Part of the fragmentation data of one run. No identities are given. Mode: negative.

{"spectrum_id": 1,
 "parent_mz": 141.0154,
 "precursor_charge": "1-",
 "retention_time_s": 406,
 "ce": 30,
 "peaks": {"77.8380": 990, "129.5352": 999}}

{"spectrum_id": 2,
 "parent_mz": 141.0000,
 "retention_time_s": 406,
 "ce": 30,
 "peaks": {"103.8868": 999}}

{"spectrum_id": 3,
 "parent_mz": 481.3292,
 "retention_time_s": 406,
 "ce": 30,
 "peaks": {"73.9144": 778, "129.0472": 860, "153.0311": 856, "352.8819": 999, "450.7962": 849}}

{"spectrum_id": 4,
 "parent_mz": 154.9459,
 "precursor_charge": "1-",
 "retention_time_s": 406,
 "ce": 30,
 "peaks": {"72.9913": 58, "75.9286": 12, "93.0933": 10, "154.9459": 999}}

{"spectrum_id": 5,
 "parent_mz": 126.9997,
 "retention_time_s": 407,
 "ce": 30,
 "peaks": {"72.0488": 966, "83.4284": 999, "87.5111": 812, "92.6179": 908, "112.1752": 979, "115.7518": 980}}

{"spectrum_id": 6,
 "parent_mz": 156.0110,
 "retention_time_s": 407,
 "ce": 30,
 "peaks": {"78.9719": 15, "79.9797": 19, "92.0490": 498, "156.0110": 999}}

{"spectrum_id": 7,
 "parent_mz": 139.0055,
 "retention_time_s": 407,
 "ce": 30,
 "peaks": {"72.7014": 37, "96.9585": 999, "99.7535": 42, "120.6487": 39, "139.0056": 269}}

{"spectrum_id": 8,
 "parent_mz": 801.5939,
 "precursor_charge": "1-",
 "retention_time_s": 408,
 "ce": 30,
 "peaks": {"85.8731": 977, "86.1111": 858, "101.0117": 984, "210.2400": 999}}

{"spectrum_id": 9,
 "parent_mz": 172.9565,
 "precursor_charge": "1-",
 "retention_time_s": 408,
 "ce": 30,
 "peaks": {"76.9684": 17, "154.9458": 999, "172.9565": 200}}

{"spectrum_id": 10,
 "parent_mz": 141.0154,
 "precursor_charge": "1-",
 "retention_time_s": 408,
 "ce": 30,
 "peaks": {"97.7483": 896, "113.4911": 999}}

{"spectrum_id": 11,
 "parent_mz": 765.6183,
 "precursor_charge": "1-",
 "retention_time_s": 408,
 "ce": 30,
 "peaks": {"84.9119": 15, "121.0636": 17, "149.0592": 999, "201.9771": 17, "314.1175": 18, "352.2400": 33, "367.2624": 100, "399.9966": 16, "420.3040": 69, "435.3266": 130, "488.3655": 26, "503.3857": 140, "571.4504": 71, "639.5066": 17, "732.5887": 32, "747.6122": 64, "750.5916": 35, "765.6172": 211}}

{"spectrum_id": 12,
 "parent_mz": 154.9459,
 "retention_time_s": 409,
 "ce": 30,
 "peaks": {"72.9915": 61, "76.0651": 11, "107.0620": 11, "126.0180": 12, "154.9459": 999}}

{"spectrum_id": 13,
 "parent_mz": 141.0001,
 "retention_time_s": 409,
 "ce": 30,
 "peaks": {"86.6439": 864, "87.2404": 897, "112.4310": 999}}

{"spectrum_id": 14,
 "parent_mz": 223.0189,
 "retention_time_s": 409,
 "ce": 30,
 "peaks": {"83.0231": 39, "141.0152": 999, "188.1855": 40, "197.0737": 95, "197.0946": 171}}

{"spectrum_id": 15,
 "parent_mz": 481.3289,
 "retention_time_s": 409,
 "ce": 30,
 "peaks": {"112.0124": 470, "134.0120": 599, "203.0510": 999, "258.8206": 528, "391.2329": 926}}

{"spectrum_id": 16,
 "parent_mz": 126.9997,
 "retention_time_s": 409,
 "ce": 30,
 "peaks": {"83.5847": 999}}

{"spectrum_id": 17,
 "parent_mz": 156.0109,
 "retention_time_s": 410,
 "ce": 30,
 "peaks": {"78.9719": 20, "79.9793": 21, "92.0490": 469, "156.0109": 999}}

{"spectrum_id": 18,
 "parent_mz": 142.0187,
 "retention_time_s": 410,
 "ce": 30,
 "peaks": {"70.9873": 999, "96.6507": 825}}

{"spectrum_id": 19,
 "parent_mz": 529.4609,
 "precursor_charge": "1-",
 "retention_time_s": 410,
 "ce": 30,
 "peaks": {"267.2682": 10, "529.4608": 999}}

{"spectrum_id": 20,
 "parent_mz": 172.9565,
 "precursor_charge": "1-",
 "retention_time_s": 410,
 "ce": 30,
 "peaks": {"76.9684": 20, "154.9458": 999, "154.9751": 10, "172.9564": 210}}

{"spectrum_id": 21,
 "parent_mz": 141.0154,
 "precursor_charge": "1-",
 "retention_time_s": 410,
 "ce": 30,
 "peaks": {"79.7164": 999}}

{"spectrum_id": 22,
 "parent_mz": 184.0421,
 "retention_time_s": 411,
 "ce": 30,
 "peaks": {"76.9685": 65, "94.9788": 20, "166.0321": 100, "167.1021": 14, "184.0421": 999}}

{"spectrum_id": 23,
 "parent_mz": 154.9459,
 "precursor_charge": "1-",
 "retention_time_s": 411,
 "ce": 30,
 "peaks": {"72.9915": 56, "87.6449": 11, "102.8594": 12, "106.1893": 11, "139.5203": 11, "154.9459": 999}}

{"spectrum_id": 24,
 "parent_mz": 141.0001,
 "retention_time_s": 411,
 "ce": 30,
 "peaks": {"107.9370": 999, "108.4639": 858, "128.1280": 757, "131.0022": 815}}

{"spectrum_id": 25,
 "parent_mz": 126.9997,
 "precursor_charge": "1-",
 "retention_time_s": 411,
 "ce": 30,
 "peaks": {"126.9036": 999}}

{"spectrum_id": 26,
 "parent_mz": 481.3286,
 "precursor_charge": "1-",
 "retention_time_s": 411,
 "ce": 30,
 "peaks": {"74.9634": 449, "86.9392": 599, "201.2076": 999, "321.0150": 527, "325.1085": 561, "438.3615": 513}}

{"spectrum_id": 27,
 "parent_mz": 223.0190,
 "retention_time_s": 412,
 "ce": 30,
 "peaks": {"134.9835": 34, "141.0154": 999, "153.8952": 36, "203.0435": 54, "220.0675": 39}}

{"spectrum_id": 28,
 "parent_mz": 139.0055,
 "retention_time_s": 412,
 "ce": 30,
 "peaks": {"77.6887": 58, "96.9586": 999, "105.3775": 51, "139.0056": 307}}

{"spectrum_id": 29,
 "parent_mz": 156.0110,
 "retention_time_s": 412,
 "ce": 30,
 "peaks": {"78.9716": 14, "79.9797": 17, "83.8759": 8, "92.0489": 485, "156.0110": 999}}

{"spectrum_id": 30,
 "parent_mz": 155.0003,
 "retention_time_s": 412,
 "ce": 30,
 "peaks": {"72.9916": 999, "78.6039": 386, "95.6827": 365, "101.3809": 399, "133.0871": 405}}

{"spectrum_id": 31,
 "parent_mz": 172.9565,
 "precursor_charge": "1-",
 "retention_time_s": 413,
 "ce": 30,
 "peaks": {"76.9684": 17, "154.9458": 999, "154.9767": 12, "172.9565": 203}}

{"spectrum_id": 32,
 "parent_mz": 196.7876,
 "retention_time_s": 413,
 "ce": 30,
 "peaks": {"154.9456": 801, "167.8227": 816, "176.9281": 999}}

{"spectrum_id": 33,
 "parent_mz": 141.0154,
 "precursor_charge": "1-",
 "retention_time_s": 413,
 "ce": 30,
 "peaks": {"96.0080": 962, "103.1815": 984, "123.8572": 999}}

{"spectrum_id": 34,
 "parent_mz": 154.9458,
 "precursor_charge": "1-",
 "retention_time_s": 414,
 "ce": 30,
 "peaks": {"72.9914": 51, "75.9431": 11, "75.9699": 13, "154.9458": 999}}

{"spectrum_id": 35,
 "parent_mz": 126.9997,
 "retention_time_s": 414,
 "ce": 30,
 "peaks": {"81.6473": 852, "124.2674": 999}}

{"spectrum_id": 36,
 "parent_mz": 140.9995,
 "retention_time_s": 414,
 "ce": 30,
 "peaks": {"70.0464": 827, "129.7706": 999}}

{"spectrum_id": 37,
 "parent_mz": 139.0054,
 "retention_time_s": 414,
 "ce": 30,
 "peaks": {"76.5593": 34, "96.9586": 999, "121.1597": 25, "133.5505": 30, "139.0053": 289}}

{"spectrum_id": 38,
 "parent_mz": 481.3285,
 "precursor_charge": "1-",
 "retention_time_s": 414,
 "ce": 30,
 "peaks": {"203.0503": 999, "211.7615": 623, "297.7124": 760, "391.2326": 923}}

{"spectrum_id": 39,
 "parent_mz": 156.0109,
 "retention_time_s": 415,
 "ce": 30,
 "peaks": {"78.9718": 33, "79.9794": 17, "92.0490": 467, "114.9507": 9, "156.0109": 999}}

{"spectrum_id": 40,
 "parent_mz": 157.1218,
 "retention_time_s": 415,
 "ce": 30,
 "peaks": {"75.0072": 54, "98.9377": 162, "113.9246": 693, "157.1219": 999}}

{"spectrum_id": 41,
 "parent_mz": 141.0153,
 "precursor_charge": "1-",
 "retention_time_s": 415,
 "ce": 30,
 "peaks": {"88.9728": 999, "92.6264": 865, "99.1919": 945, "126.8349": 801}}

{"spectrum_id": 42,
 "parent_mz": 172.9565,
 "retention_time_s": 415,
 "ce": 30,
 "peaks": {"76.9684": 24, "154.9157": 12, "154.9458": 999, "154.9838": 10, "172.9565": 187}}

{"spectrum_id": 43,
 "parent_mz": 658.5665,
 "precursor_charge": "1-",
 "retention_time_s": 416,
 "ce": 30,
 "peaks": {"203.0399": 999, "362.3994": 816, "417.2721": 682, "563.8370": 670, "642.6646": 656}}

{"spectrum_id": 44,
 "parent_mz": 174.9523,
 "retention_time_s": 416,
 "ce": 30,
 "peaks": {"76.9685": 13, "154.9458": 999, "156.9418": 660, "172.9564": 135, "174.9521": 245}}

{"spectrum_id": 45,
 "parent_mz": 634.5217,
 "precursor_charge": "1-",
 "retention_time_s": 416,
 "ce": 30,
 "peaks": {"201.7760": 787, "203.0408": 999, "285.9169": 738, "309.2885": 832, "310.9557": 720, "374.4326": 846}}

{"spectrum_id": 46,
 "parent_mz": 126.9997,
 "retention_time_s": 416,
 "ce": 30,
 "peaks": {"126.9037": 999}}

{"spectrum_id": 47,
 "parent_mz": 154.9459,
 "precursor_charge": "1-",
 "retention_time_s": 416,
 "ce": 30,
 "peaks": {"72.9915": 44, "88.3361": 11, "111.0143": 12, "154.9459": 999}}

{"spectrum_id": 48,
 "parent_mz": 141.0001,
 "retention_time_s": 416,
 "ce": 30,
 "peaks": {"88.4316": 859, "90.7276": 999, "108.3763": 859, "137.4656": 764}}

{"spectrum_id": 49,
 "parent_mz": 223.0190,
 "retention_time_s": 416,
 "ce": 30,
 "peaks": {"70.4036": 32, "71.8555": 29, "80.4372": 33, "89.6598": 31, "99.0053": 32, "141.0152": 999}}

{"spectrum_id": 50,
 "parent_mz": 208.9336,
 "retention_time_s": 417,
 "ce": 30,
 "peaks": {"76.9684": 186, "126.9998": 999, "141.0149": 141, "172.9563": 233, "191.0543": 143}}

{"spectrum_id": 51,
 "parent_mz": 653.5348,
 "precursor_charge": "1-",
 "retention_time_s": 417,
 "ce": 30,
 "peaks": {"106.7678": 999, "126.7675": 738, "155.3179": 809, "195.6475": 761, "210.3487": 946, "289.4462": 848, "321.7806": 848}}

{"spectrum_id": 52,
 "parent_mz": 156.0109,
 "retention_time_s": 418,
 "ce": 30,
 "peaks": {"78.9717": 14, "79.9798": 16, "92.0490": 454, "112.0594": 9, "156.0109": 999}}

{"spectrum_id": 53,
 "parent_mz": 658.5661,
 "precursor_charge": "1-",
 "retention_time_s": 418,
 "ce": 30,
 "peaks": {"191.2082": 743, "223.2596": 866, "249.8899": 849, "264.1424": 764, "316.1487": 731, "361.0915": 999, "507.0795": 896}}

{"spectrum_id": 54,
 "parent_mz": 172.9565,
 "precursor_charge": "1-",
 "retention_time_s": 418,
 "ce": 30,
 "peaks": {"76.9684": 21, "154.9152": 11, "154.9458": 999, "172.9564": 219}}

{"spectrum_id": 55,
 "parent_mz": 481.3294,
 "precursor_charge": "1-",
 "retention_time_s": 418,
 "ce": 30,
 "peaks": {"78.5747": 526, "203.0472": 770, "391.2323": 999}}

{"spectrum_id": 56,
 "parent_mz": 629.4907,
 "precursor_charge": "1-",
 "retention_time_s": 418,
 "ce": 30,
 "peaks": {"74.8889": 653, "106.9118": 904, "190.1485": 796, "540.5684": 999, "540.7517": 791}}

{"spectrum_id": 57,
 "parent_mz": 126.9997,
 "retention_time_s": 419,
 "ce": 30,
 "peaks": {"81.0943": 999}}

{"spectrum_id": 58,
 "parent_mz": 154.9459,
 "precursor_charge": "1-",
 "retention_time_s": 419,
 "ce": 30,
 "peaks": {"72.9915": 27, "116.0961": 11, "120.1172": 11, "154.9459": 999}}

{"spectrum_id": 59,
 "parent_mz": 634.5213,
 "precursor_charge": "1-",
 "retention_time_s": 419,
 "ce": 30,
 "peaks": {"151.3317": 679, "174.1276": 652, "197.4187": 701, "201.5152": 764, "201.5327": 999, "579.5404": 645}}

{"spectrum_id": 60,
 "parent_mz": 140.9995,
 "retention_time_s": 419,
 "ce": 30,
 "peaks": {"71.9232": 875, "78.9115": 958, "81.9073": 830, "88.0509": 864, "88.0828": 937, "90.0930": 855, "102.8884": 867, "111.8953": 999, "115.8739": 929, "126.1678": 931, "132.9985": 859}}

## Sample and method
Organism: Homo sapiens
Acquired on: Thermo Q Exactive Plus Orbitrap
Method: CSH, negative mode
Material: jejunum lumen supernatant
Time: time point 15
Sample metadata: factor: Time point 15
Dataset: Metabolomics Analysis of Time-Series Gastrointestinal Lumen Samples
